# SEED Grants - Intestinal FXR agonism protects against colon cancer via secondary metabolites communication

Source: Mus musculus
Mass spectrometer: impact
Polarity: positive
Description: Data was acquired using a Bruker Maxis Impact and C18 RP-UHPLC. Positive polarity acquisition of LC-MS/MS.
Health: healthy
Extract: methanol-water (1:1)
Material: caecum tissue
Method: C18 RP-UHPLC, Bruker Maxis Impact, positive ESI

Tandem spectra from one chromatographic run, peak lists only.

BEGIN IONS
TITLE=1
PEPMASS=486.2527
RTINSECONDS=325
146.061 8
164.072 3
185.119 3
198.091 8
212.108 10
213.114 100
214.118 14
256.135 3
274.145 10
486.252 2
END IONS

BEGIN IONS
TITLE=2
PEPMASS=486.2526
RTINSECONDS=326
146.061 8
164.071 3
185.119 3
198.091 10
212.108 10
213.114 100
214.118 14
256.134 3
274.145 11
END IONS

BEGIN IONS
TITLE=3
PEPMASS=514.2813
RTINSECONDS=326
196.113 2
197.119 17
198.122 2
210.129 8
211.135 100
212.139 15
225.114 4
514.283 9
END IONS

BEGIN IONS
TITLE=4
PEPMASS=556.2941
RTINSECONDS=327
183.103 9
197.119 2
209.082 11
211.099 7
211.135 3
235.135 7
236.142 2
266.156 10
267.161 100
268.165 19
269.139 6
281.142 4
284.114 13
524.268 9
525.272 4
END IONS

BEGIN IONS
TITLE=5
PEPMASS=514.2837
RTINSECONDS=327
196.113 3
197.119 17
198.123 2
210.129 12
211.135 100
212.139 15
514.283 7
END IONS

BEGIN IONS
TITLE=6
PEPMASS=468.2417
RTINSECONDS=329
182.097 2
183.104 6
196.113 10
197.119 100
198.122 13
END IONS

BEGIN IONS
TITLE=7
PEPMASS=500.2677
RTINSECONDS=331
177.077 3
183.105 3
196.113 9
197.120 77
198.124 10
210.128 9
211.135 100
212.140 26
213.146 4
227.095 2
227.132 3
244.133 3
359.173 3
373.192 2
374.200 19
375.200 4
387.170 7
388.173 2
402.198 5
500.267 57
END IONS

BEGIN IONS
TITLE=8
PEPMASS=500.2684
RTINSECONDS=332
183.108 3
196.113 10
197.120 70
198.126 14
199.098 5
210.128 14
211.099 3
211.135 100
212.141 28
213.147 4
227.093 18
359.174 2
374.199 20
375.205 5
387.172 7
388.173 3
402.194 4
500.267 44
END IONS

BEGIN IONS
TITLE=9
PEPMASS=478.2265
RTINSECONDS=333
182.094 2
196.113 12
197.119 100
198.123 13
199.126 2
210.091 3
210.128 7
211.097 4
211.135 75
212.140 14
463.203 2
478.227 30
END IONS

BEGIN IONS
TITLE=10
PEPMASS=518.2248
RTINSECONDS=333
140.073 3
183.104 11
195.104 4
197.119 16
198.122 9
211.135 58
212.140 43
213.143 11
214.069 9
225.114 4
227.076 13
228.083 9
229.091 100
230.065 17
230.094 15
231.089 9
245.086 16
246.090 5
355.172 3
500.252 3
501.256 3
502.278 3
END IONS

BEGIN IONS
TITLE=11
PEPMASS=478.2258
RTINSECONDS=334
136.075 2
176.074 2
183.103 9
196.112 12
197.119 100
198.123 10
210.092 7
210.128 7
211.098 15
211.135 64
212.142 15
244.140 2
463.207 3
478.226 31
END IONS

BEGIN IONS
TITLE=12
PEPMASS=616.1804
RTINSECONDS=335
183.105 2
196.109 1
197.120 1
211.137 1
498.151 2
543.152 1
555.168 3
557.166 44
558.169 14
559.172 3
614.186 5
616.179 100
END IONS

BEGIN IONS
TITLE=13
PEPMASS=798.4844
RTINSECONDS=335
129.099 2
182.098 4
183.104 18
184.108 3
195.106 3
196.115 12
197.120 100
198.123 13
199.129 2
335.221 4
403.248 3
405.264 5
406.264 3
409.164 35
410.170 4
473.326 5
485.239 5
486.254 6
486.316 3
487.257 3
491.340 7
762.467 4
END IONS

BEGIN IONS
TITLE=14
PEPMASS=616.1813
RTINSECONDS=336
498.155 1
499.163 1
543.145 2
555.172 1
556.174 1
557.166 44
558.172 15
559.173 3
614.188 5
616.180 100
END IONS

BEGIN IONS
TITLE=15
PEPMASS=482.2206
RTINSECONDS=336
183.105 15
184.098 4
197.120 7
210.095 8
211.098 100
211.132 6
212.102 11
466.304 2
END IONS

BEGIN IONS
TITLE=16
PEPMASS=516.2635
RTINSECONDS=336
179.093 3
197.119 3
198.092 7
199.099 51
200.101 7
211.135 17
212.138 4
240.103 10
241.109 100
242.112 15
END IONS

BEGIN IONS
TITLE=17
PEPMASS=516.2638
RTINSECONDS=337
179.095 3
197.119 9
198.093 6
198.124 2
199.099 62
200.101 11
211.135 36
212.138 8
240.104 9
241.109 100
242.113 17
END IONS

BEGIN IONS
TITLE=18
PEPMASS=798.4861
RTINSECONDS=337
136.076 3
183.103 24
196.111 9
197.119 100
198.122 17
241.108 3
409.163 13
410.168 3
473.325 3
485.244 3
486.254 8
487.257 2
491.342 6
END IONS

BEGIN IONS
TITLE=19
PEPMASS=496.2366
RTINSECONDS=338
183.104 40
184.108 7
197.084 5
197.119 37
198.121 10
199.094 11
209.120 6
211.095 8
211.139 13
212.106 20
224.105 5
225.114 100
226.123 42
227.131 56
241.107 14
413.242 18
431.249 18
432.252 8
449.256 16
450.268 5
467.275 11
494.246 7
END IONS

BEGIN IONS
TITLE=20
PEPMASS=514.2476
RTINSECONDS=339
197.120 3
198.092 7
199.098 65
200.102 10
211.135 21
212.138 3
240.103 9
241.109 100
242.112 14
END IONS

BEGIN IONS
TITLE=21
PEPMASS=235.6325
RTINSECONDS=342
162.057 2
163.064 4
166.077 4
169.090 4
181.088 5
182.097 15
183.104 100
184.107 15
196.112 5
197.120 31
198.124 8
END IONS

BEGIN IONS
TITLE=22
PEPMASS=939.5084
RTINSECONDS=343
196.113 12
197.119 100
198.123 14
469.251 3
470.256 3
END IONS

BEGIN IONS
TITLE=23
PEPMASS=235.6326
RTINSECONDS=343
146.062 2
162.056 2
163.064 4
166.077 5
169.089 3
174.055 2
181.088 6
182.098 20
183.104 100
184.107 15
196.114 6
197.119 32
198.124 6
END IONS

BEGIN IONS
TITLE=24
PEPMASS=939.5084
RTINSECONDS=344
120.083 6
126.055 4
129.104 4
136.079 3
183.104 12
185.099 4
196.113 16
197.119 100
198.123 17
210.093 7
211.099 47
211.131 4
212.105 8
284.169 3
457.222 14
469.250 4
484.237 9
506.219 13
507.225 4
522.185 3
540.196 3
558.203 3
END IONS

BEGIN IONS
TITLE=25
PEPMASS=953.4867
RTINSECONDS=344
196.113 15
197.120 100
198.122 14
211.099 20
212.102 3
470.258 4
484.237 3
END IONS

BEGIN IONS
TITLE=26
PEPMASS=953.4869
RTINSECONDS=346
120.079 44
129.103 28
136.076 26
138.055 22
183.106 27
185.093 17
197.119 100
199.109 15
204.088 16
205.087 15
211.098 100
211.134 35
226.121 16
240.138 19
256.135 18
274.146 24
484.236 18
506.223 34
507.221 51
536.234 20
537.240 15
951.473 16
END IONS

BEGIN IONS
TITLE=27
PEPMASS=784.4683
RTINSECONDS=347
159.065 2
182.097 10
183.104 100
184.106 14
211.132 2
225.115 2
337.253 2
355.264 16
356.268 2
357.196 2
373.273 4
459.314 3
END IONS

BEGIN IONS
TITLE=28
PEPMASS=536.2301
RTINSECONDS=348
161.129 12
182.100 30
183.105 100
184.104 18
197.116 15
199.146 10
201.161 11
211.134 19
225.111 15
226.121 12
235.099 12
243.106 20
249.116 14
250.152 10
263.094 41
265.257 11
272.131 18
298.140 11
315.127 55
448.234 10
533.340 11
536.223 39
END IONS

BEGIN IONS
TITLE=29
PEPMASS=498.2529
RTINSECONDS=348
182.097 3
183.104 36
184.089 9
224.108 9
225.115 100
226.118 15
END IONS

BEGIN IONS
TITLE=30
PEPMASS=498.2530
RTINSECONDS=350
182.098 7
183.103 46
184.087 9
184.107 8
197.120 8
211.100 5
211.136 7
224.109 9
225.114 100
226.118 11
END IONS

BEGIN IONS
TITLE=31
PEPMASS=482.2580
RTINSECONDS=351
196.112 15
197.119 100
198.122 14
210.129 9
211.101 4
211.135 93
212.139 16
467.234 3
482.257 54
END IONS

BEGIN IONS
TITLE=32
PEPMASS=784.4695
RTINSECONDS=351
182.097 12
183.104 100
184.106 12
197.119 2
377.237 3
472.240 3
477.323 3
495.341 8
496.335 3
END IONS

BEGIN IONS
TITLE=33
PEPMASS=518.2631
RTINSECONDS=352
120.084 4
133.105 3
145.106 4
175.110 5
183.103 16
184.082 5
196.113 11
197.120 58
198.123 23
210.127 8
211.137 100
212.140 40
213.141 8
268.168 4
275.129 3
292.790 3
309.286 4
440.278 6
441.278 5
485.272 3
515.329 4
516.349 4
END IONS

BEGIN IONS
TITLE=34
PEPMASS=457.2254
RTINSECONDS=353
182.096 3
183.083 11
183.103 30
184.087 100
185.091 16
197.120 3
211.135 6
END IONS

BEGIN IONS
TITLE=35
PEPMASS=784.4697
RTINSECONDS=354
182.097 11
183.104 100
184.106 12
189.113 3
305.216 2
335.221 2
377.235 2
459.314 3
472.236 2
477.326 5
478.331 2
495.335 9
496.336 3
END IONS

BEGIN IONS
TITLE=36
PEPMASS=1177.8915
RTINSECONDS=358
339.270 9
340.274 2
357.281 100
358.284 37
359.287 4
375.291 25
376.295 6
393.302 3
767.585 4
785.596 20
786.600 10
787.603 3
END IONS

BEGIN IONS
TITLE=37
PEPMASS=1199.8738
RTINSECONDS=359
413.268 6
415.284 100
416.288 25
417.290 4
433.295 25
434.299 6
807.578 18
808.581 10
809.584 2
END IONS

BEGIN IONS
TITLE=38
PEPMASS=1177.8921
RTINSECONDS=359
339.270 6
357.281 100
358.284 26
359.288 3
375.291 12
376.295 3
785.596 8
786.600 4
END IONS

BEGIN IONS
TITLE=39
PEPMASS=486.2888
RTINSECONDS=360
196.113 11
197.119 100
198.123 18
210.129 6
211.135 94
212.139 19
213.142 2
469.251 4
484.273 41
486.285 14
END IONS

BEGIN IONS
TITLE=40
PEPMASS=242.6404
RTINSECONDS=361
163.064 4
182.096 5
183.104 4
196.112 10
197.120 100
198.123 19
211.134 10
212.143 5
END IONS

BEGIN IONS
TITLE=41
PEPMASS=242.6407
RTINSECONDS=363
155.086 2
163.064 4
181.088 2
182.096 5
183.105 3
196.114 12
197.120 100
198.123 16
211.136 7
212.142 4
END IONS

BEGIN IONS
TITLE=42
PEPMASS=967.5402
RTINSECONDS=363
210.129 6
211.135 53
212.139 8
483.268 11
484.274 100
485.277 30
486.280 5
END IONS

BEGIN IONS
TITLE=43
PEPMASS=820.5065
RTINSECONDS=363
197.119 4
211.135 9
483.267 11
484.274 100
485.277 31
486.278 5
END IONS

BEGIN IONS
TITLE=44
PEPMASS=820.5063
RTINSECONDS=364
183.102 2
196.114 3
197.119 16
198.124 3
211.135 17
337.103 4
337.237 5
483.267 13
484.273 100
485.277 31
486.275 6
END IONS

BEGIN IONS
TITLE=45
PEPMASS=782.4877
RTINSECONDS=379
183.104 5
189.115 3
196.113 8
197.119 100
198.123 12
469.247 5
470.255 19
471.260 6
473.329 4
474.331 2
491.338 5
746.468 4
779.489 4
780.498 2
END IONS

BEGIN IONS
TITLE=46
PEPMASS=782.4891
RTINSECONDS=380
183.103 4
196.113 11
197.119 100
197.166 2
198.123 15
211.139 2
367.221 2
447.268 2
468.239 2
469.251 7
470.258 18
471.260 7
473.332 5
474.333 2
491.335 3
492.338 2
745.456 2
746.466 2
747.468 2
779.504 7
780.494 4
END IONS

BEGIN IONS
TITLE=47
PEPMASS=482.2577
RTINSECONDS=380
142.083 2
149.099 3
172.073 3
182.098 3
183.109 3
195.103 3
196.113 21
197.120 100
198.124 10
199.120 3
201.119 2
209.126 3
210.129 16
211.135 70
212.137 10
239.135 3
268.137 3
465.366 3
466.226 3
467.234 8
469.253 5
482.255 34
END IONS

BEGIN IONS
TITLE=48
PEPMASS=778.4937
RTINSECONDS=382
129.103 2
136.073 2
171.117 2
197.118 19
211.132 8
221.119 2
277.213 2
332.239 3
333.247 18
333.674 2
334.249 4
359.158 2
405.272 5
488.303 4
504.349 2
605.374 4
606.382 24
607.386 13
678.408 3
679.409 3
680.336 2
778.493 100
END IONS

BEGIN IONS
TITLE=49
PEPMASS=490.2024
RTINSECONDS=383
216.058 11
217.065 100
218.067 15
219.062 23
220.065 2
END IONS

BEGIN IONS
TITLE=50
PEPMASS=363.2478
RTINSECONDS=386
100.113 18
155.085 2
196.113 14
197.119 100
198.125 15
203.096 5
210.129 11
211.135 98
212.140 19
END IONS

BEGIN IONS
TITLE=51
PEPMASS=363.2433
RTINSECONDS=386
100.114 14
131.086 3
154.079 2
170.097 2
196.114 17
197.119 100
198.124 17
203.094 5
210.129 7
211.135 88
212.139 15
225.151 4
END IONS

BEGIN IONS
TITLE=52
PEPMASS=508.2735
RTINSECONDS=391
220.112 6
221.118 3
234.128 11
235.135 100
236.142 54
237.146 7
268.133 5
508.273 88
END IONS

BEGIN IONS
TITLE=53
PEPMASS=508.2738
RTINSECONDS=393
147.118 2
161.134 2
175.148 2
183.104 2
197.120 4
211.134 4
212.135 2
220.113 12
230.199 2
234.130 16
235.135 100
236.141 53
237.144 2
268.131 8
453.240 2
473.287 3
490.258 2
491.266 2
505.353 2
508.272 89
END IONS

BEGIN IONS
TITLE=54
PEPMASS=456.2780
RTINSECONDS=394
133.099 3
145.102 4
147.064 3
170.101 4
182.096 19
183.103 100
184.109 17
185.134 6
189.172 3
196.114 11
197.119 64
198.122 9
199.123 3
211.135 45
212.138 8
330.171 3
400.157 3
400.328 3
409.245 3
441.098 3
441.250 4
456.278 21
END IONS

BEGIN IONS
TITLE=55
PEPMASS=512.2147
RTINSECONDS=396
183.098 2
199.097 2
200.065 1
212.108 3
213.112 2
223.101 1
227.131 11
238.070 7
239.076 70
240.083 39
241.082 5
242.078 2
272.073 4
288.158 2
512.214 100
END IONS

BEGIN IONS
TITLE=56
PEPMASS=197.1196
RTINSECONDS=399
129.071 3
152.065 1
153.071 5
154.077 20
155.085 57
156.089 9
157.093 2
166.079 7
167.082 6
168.092 5
169.102 1
180.082 4
181.088 29
182.096 57
183.100 7
194.096 2
195.103 10
197.120 100
END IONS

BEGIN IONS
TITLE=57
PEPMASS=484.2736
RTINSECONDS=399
182.096 2
183.104 6
196.113 21
197.120 100
198.123 25
211.135 3
END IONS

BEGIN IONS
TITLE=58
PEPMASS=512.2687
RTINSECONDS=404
183.082 3
184.088 30
185.091 5
197.120 7
211.099 5
211.135 5
224.109 8
225.115 100
226.118 15
END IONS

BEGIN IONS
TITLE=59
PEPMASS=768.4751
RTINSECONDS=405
182.098 12
183.104 100
184.107 12
459.316 2
477.323 3
END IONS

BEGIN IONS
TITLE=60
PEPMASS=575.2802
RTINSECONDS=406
301.136 12
302.141 100
303.147 23
304.155 24
305.158 5
447.198 8
448.201 4
449.212 4
575.277 38
END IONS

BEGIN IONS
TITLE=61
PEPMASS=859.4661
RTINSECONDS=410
125.156 7
127.059 7
159.089 7
183.105 15
185.167 8
197.117 19
210.130 12
211.136 100
212.137 24
223.180 7
229.102 9
355.271 9
401.224 8
434.332 8
441.227 26
441.311 8
442.232 11
443.310 10
458.284 7
539.368 7
569.361 8
841.522 8
END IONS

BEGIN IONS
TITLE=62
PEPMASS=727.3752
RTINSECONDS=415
182.107 8
198.104 3
199.110 18
200.115 2
326.153 3
453.232 19
454.237 100
455.241 32
456.243 5
END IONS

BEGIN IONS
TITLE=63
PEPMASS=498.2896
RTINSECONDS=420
196.113 10
197.119 100
198.125 11
211.134 12
212.139 2
225.150 7
END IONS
